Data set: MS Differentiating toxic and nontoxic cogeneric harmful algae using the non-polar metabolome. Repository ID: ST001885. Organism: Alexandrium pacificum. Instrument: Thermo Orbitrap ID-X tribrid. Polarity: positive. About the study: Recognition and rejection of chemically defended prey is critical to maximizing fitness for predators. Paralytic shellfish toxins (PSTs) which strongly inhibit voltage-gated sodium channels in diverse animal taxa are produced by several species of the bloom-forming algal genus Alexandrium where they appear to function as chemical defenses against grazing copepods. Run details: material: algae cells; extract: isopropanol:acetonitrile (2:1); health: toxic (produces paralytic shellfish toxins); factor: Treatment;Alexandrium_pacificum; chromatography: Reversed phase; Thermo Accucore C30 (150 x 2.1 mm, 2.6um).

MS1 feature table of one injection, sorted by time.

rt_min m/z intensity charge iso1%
5.12 479.392 5.7e5 1 21
5.14 1006.771 2.0e6 1 76
5.14 936.692 1.4e6 1 69
5.14 1020.786 1.4e6 1 62
5.14 964.724 1.3e6 1 63
5.14 686.572 6.6e5 - -
5.14 941.647 4.7e5 1 67
5.15 735.661 2.0e6 1 48
5.15 663.496 1.4e6 1 50
5.15 606.546 1.2e6 1 44
5.15 620.682 8.5e5 1 46
5.15 800.617 4.8e5 1 56
5.16 684.203 3.0e6 1 46
5.17 717.618 3.4e6 1 46
5.17 583.470 5.7e5 1 41
5.17 1030.770 4.7e5 1 87
5.18 661.555 3.8e6 1 34
5.18 789.543 5.7e5 1 59
5.18 812.619 5.2e5 1 57
5.18 639.482 4.8e5 - -
5.19 761.677 3.2e6 1 52
5.19 784.588 2.3e6 1 54
5.19 693.578 9.1e5 1 48
5.20 729.618 1.3e6 1 47
5.21 743.633 9.9e5 1 42
5.22 1056.786 4.2e6 1 75
5.22 1070.802 2.9e6 1 73
5.22 1014.739 2.9e6 1 66
5.22 652.599 1.7e6 1 46
5.22 741.576 1.6e6 1 45
5.22 629.523 1.6e6 1 42
5.22 687.571 1.1e6 1 44
5.22 625.643 1.0e6 1 29
5.22 694.646 8.6e5 1 54
5.22 639.659 7.4e5 1 35
5.22 991.663 7.3e5 1 68
5.22 954.739 5.4e5 1 57
5.22 912.693 5.2e5 1 58
5.22 582.509 4.8e5 1 38
5.23 642.513 1.5e6 1 46
5.23 734.677 6.3e5 1 52
5.24 624.640 3.3e6 1 39
5.24 655.539 3.1e6 1 41
5.24 590.514 3.1e6 1 42
5.24 638.656 2.7e6 1 39
5.24 678.614 2.7e6 1 54
5.24 607.541 2.5e6 - -
5.24 720.662 1.8e6 1 45
5.24 582.593 1.5e6 1 43
5.24 966.682 9.4e5 1 64
5.24 566.514 7.1e5 1 42
5.24 884.661 5.1e5 1 69
5.25 1080.786 8.9e5 1 72
5.25 567.438 7.3e5 1 43
5.25 1094.802 6.8e5 1 74
5.25 1068.669 6.0e5 1 76
5.25 1038.739 5.5e5 1 80
5.26 1010.708 1.9e6 1 72
5.26 681.468 9.9e5 1 34
5.26 257.190 8.5e5 - -
5.26 538.483 8.2e5 1 32
5.26 521.456 6.6e5 1 35
5.26 652.532 5.5e5 1 47
5.26 1246.030 5.4e5 1 70
5.27 562.483 3.3e6 1 40
5.27 391.284 2.4e6 - -
5.27 313.274 1.1e6 - -
5.27 629.454 1.1e6 1 34
5.27 578.514 8.9e5 1 56
5.27 239.179 6.5e5 1 18
5.28 636.556 4.1e6 1 42
5.28 1199.016 1.3e6 1 93
5.28 335.258 1.0e6 1 30
5.28 864.635 5.7e5 1 37
5.29 792.575 4.6e6 1 40
5.29 624.556 1.9e6 1 42
5.29 799.605 9.6e5 - -
5.29 874.677 7.5e5 1 55
5.30 1500.029 4.7e5 1 100
5.31 659.572 4.2e6 1 44
5.31 1522.011 7.8e5 1 105
5.32 891.527 4.1e6 1 61
5.32 908.530 2.4e6 - -
5.32 681.554 1.4e6 1 38
5.32 912.538 1.3e6 1 37
5.32 1229.987 1.3e6 1 89
5.33 996.642 3.5e6 1 82
5.33 1010.658 1.6e6 1 71
5.33 704.630 1.5e6 1 53
5.33 931.520 1.3e6 1 78
5.33 1088.834 1.2e6 1 69
5.33 746.677 1.2e6 1 47
5.33 662.572 8.9e5 1 44
5.33 617.514 5.5e5 1 45
5.33 760.693 5.2e5 1 41
5.33 639.496 2.5e6 1 36
5.33 840.573 4.8e5 1 55
5.35 1253.987 5.8e5 1 107
5.36 632.561 1.6e6 1 42
5.36 788.619 9.5e5 1 52
5.36 765.543 7.7e5 1 58
5.36 646.577 7.1e5 1 44
5.36 1280.003 5.6e5 1 86
5.36 952.724 5.3e5 1 82
5.37 719.594 2.3e6 - -
5.37 613.624 1.6e6 1 52
5.37 564.535 8.3e5 1 32
5.37 548.501 4.7e5 - -
5.38 627.640 9.9e5 - -
5.38 1189.008 6.4e5 - -
5.40 289.216 4.2e6 1 22
5.40 1300.051 3.9e6 - -
5.40 679.470 1.9e6 1 50
5.40 924.693 1.6e6 1 65
5.40 735.661 1.5e6 1 48
5.40 685.551 1.2e6 1 43
5.40 720.597 9.7e5 1 26
5.40 1302.057 7.8e5 - -
5.40 918.682 7.8e5 1 61
5.40 948.671 7.1e5 - -
5.40 866.651 6.9e5 - -
5.40 1167.026 6.3e5 - -
5.40 386.277 4.9e5 - -
5.40 748.594 4.8e5 - -
5.41 385.274 1.1e6 - -
5.41 311.237 9.8e5 1 32
5.41 731.484 8.1e5 1 44
5.41 702.547 6.1e5 1 68
5.41 1190.012 5.4e5 - -
5.41 742.635 4.7e5 1 71
5.42 632.525 2.0e6 1 49
5.42 962.708 1.5e6 1 68
5.42 924.525 1.1e6 - -
5.42 173.448 7.4e5 - -
5.42 1589.024 5.2e5 - -
5.42 1012.638 5.1e5 1 63
5.43 1299.047 3.7e6 - -
5.43 1301.054 1.8e6 - -
5.43 907.522 1.5e6 - -
5.43 928.533 1.1e6 - -
5.43 860.661 1.1e6 1 46
5.43 1566.039 1.0e6 1 114
5.43 992.697 9.3e5 1 62
5.43 1026.653 5.7e5 1 53
5.44 968.698 1.2e6 1 70
5.44 735.734 9.0e5 - -
5.44 736.737 7.8e5 - -
5.44 728.619 5.5e5 1 45
5.44 774.609 3.4e6 1 50
5.44 1325.063 1.3e6 1 110
5.44 782.593 1.1e6 1 49
5.44 997.588 9.1e5 1 79
5.44 996.582 9.0e5 - -
5.44 779.564 6.7e5 1 46
5.44 536.504 5.9e5 - -
5.44 800.604 5.6e5 1 45
5.44 510.488 5.0e5 - -
5.45 1330.018 4.0e6 1 96
5.45 667.530 3.7e6 1 50
5.45 339.289 2.3e6 1 26
5.45 693.614 1.8e6 1 43
5.45 452.483 1.2e6 1 49
5.45 936.692 9.4e5 1 59
5.45 923.553 9.3e5 1 35
5.45 939.548 8.4e5 1 52
5.45 949.675 5.8e5 - -
5.46 649.519 1.4e6 1 65
5.46 950.687 7.0e5 1 75
5.47 757.499 4.7e5 1 69
5.48 886.677 3.6e6 1 52
5.48 1356.034 2.2e6 1 103
5.48 719.630 9.3e5 1 69
5.48 711.567 8.1e5 1 44
5.48 1351.079 6.3e5 1 109
5.49 956.755 2.0e6 1 68
5.49 705.486 9.0e5 1 60
5.50 1012.724 4.4e6 1 65
5.50 970.771 1.4e6 1 66
5.50 914.708 1.1e6 1 65
5.51 1082.802 3.5e6 1 80
5.51 815.559 2.9e6 1 57
5.51 1096.817 2.1e6 1 75
5.51 1040.755 1.8e6 1 73
5.51 910.677 7.7e5 1 63
5.52 838.634 3.5e6 1 65
5.52 610.483 3.3e6 1 40
5.52 593.456 2.3e6 1 40
5.52 638.514 7.4e5 1 47
5.53 792.575 8.7e5 1 65
5.53 980.755 8.5e5 1 59
5.53 615.438 4.7e5 1 56
5.54 994.771 4.9e5 1 82
5.55 478.389 1.6e6 1 33
5.57 616.530 1.1e6 1 46
5.57 416.373 6.2e5 1 31
5.58 840.573 5.1e5 1 44
5.59 733.609 1.9e6 1 51
5.59 413.266 7.7e5 1 26
5.61 391.284 2.6e6 - -
5.61 523.472 1.1e6 1 39
